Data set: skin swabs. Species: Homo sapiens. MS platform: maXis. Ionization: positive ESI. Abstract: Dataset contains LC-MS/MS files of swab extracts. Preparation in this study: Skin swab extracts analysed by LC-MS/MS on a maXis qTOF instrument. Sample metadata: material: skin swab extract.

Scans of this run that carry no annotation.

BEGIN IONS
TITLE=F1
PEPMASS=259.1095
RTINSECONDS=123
142.1215 100
182.1249 59
228.1499 39
218.9209 38
163.1442 37
203.0712 36
242.1406 25
192.0111 24
234.9821 21
112.0757 13
257.2433 7
END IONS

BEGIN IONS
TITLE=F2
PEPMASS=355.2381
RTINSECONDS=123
310.1846 100
160.0945 38
116.0705 34
292.1733 25
204.1215 20
311.1858 19
352.1841 16
161.1038 14
283.1859 13
248.1484 12
158.0799 11
259.1085 11
336.3766 11
228.1152 10
END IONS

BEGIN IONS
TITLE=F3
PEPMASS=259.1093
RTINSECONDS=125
91.0516 100
142.1184 92
215.0934 76
241.1057 76
236.9079 75
183.0943 74
184.0918 71
214.9728 69
END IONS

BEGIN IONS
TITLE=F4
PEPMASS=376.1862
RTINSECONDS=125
360.1989 100
367.6922 100
368.0312 88
332.1665 86
263.1322 74
193.0951 68
321.2112 67
354.2107 61
197.1253 59
82.0270 58
284.0452 53
358.1438 47
304.1745 40
266.1682 39
END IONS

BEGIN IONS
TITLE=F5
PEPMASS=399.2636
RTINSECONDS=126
354.2141 100
160.1017 20
273.1289 16
220.1494 14
204.1428 14
249.1349 14
276.1776 13
325.2063 13
327.2211 13
236.9510 12
355.2217 12
353.1296 12
249.1657 12
347.1744 11
END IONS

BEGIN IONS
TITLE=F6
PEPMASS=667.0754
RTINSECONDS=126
622.0233 100
623.0250 17
540.0027 12
477.9895 10
641.7973 7
111.0410 7
394.9159 7
664.2731 7
251.9632 6
431.7212 6
516.2687 6
170.0885 6
409.1656 5
353.9778 5
END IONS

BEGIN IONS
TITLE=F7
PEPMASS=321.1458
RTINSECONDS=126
319.1356 100
303.1417 25
110.0698 18
302.7865 11
286.1810 11
169.9540 10
229.0141 10
252.8536 9
284.1364 9
160.0845 8
318.3236 6
262.1258 6
309.1073 3
END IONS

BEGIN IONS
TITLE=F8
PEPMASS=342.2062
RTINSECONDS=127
263.1543 100
277.0256 66
297.1340 66
130.0868 64
219.1221 62
175.0906 44
327.1667 44
134.0864 43
301.1563 43
226.1112 42
307.1646 42
200.1331 41
177.0987 40
306.1858 40
END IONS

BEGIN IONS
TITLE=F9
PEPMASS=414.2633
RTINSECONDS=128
414.2682 100
220.1507 10
132.1004 4
212.1223 3
228.1157 3
176.1260 3
308.2033 3
309.1555 3
334.4001 3
372.0373 2
315.6710 2
206.0982 2
352.2342 2
268.1072 2
END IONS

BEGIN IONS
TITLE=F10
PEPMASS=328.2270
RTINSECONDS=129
283.1736 100
328.2310 88
284.1760 16
177.1109 10
133.0868 6
END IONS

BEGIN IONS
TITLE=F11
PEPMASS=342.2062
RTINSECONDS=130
342.2097 100
297.1545 84
298.1610 17
227.1089 12
340.2737 11
258.0258 11
133.0976 11
166.0425 11
171.0911 11
147.0680 10
228.1197 10
217.1037 10
299.1580 9
131.0688 9
END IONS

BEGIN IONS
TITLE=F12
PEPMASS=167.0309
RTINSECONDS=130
167.0332 100
149.1192 27
105.0355 9
139.0726 9
132.1116 8
123.0294 7
125.9828 7
124.9927 6
149.0183 4
END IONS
